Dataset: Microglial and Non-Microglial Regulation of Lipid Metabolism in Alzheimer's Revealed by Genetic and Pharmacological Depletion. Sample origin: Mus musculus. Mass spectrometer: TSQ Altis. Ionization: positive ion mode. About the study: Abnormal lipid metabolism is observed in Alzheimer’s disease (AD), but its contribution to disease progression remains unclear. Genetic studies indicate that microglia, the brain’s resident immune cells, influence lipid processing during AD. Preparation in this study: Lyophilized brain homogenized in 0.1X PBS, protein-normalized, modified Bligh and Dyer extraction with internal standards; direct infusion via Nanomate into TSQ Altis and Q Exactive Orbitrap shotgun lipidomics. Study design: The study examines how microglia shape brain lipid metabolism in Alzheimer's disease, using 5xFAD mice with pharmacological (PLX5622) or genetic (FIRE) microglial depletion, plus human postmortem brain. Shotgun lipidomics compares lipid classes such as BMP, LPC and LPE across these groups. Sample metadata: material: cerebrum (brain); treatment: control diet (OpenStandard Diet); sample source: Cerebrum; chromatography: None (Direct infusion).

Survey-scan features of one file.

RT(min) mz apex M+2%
0.07 619.1 2.9e5 -
0.08 504.3 6.0e5 -
0.08 904.6 5.7e5 -
0.08 930.8 2.9e5 -
0.10 664.5 6.2e5 -
0.10 823.7 3.7e5 -
0.12 621.5 4.2e5 -
0.13 651.2 7.9e5 -
0.13 924.6 4.8e5 -
0.13 565.0 3.3e5 -
0.15 534.4 6.5e5 -
0.15 645.3 5.5e5 -
0.15 586.7 4.1e5 -
0.15 899.9 3.5e5 -
0.18 712.3 1.2e6 -
0.18 645.6 7.8e5 -
0.18 523.3 7.5e5 -
0.18 647.2 3.3e5 -
0.18 648.9 2.9e5 -
0.18 648.0 2.9e5 -
0.20 860.2 3.4e5 -
0.22 868.2 2.8e5 -
0.22 726.8 2.8e5 -
0.23 509.4 3.2e5 -
0.23 959.5 3.2e5 -
0.23 987.0 3.0e5 -
0.23 964.5 3.0e5 -
0.25 662.5 4.4e5 -
0.25 631.9 3.3e5 -
0.25 963.6 2.8e5 -
0.27 823.0 6.0e5 -
0.27 690.2 3.9e5 -
0.27 715.7 3.2e5 -
0.27 865.4 3.1e5 -
0.27 968.6 3.1e5 -
0.27 935.6 2.8e5 -
0.28 710.7 1.1e6 -
0.28 731.3 6.4e5 -
0.28 982.7 2.8e5 -
0.30 897.3 4.2e5 -
0.30 902.3 3.2e5 -
0.30 852.2 3.0e5 -
0.32 923.3 2.8e5 -
0.33 750.9 5.7e5 -
0.33 613.6 3.8e5 -
0.33 667.6 3.3e5 -
0.33 945.1 3.1e5 -
0.35 892.3 3.7e5 -
0.35 641.5 2.8e5 -
0.37 875.9 2.8e5 -
0.40 914.0 6.0e5 -
0.40 898.3 4.0e5 -
0.40 719.3 3.8e5 -
0.40 900.9 3.5e5 -
0.40 942.6 3.3e5 -
0.40 920.8 3.0e5 -
0.42 687.3 4.3e5 -
0.42 924.6 2.9e5 -
0.42 617.2 2.8e5 -
0.43 824.2 5.0e5 -
0.43 896.9 3.9e5 -
0.43 922.6 3.8e5 -
0.43 869.3 3.5e5 -
0.43 551.3 3.5e5 -
0.43 648.5 3.4e5 -
0.43 912.6 3.0e5 -
0.43 971.9 2.8e5 -
0.45 717.5 4.5e5 -
0.45 691.6 4.2e5 -
0.45 912.9 4.0e5 -
0.45 714.5 3.4e5 -
0.45 994.8 3.2e5 -
0.45 864.0 3.1e5 -
0.45 956.5 3.0e5 -
0.47 959.5 2.8e5 -
0.48 899.9 4.5e5 -
0.48 865.2 3.6e5 -
0.48 639.3 3.4e5 -
0.48 963.0 3.3e5 -
0.48 870.3 3.2e5 -
0.50 778.9 7.6e5 -
0.50 716.2 3.5e5 -
0.50 906.2 3.1e5 -
0.50 970.9 2.9e5 -
0.52 887.3 3.2e5 -
0.52 618.9 3.1e5 -
0.52 904.7 3.1e5 -
0.53 825.6 4.7e5 -
0.53 720.2 3.3e5 -
0.53 948.0 3.2e5 -
0.53 911.0 3.0e5 -
0.53 605.3 2.9e5 -
0.53 880.9 2.9e5 -
0.55 717.8 4.0e5 -
0.55 871.8 3.8e5 -
0.55 654.7 3.5e5 -
0.55 989.0 2.8e5 -
0.57 677.1 3.9e5 -
0.57 895.1 3.4e5 -
0.57 954.6 3.1e5 -
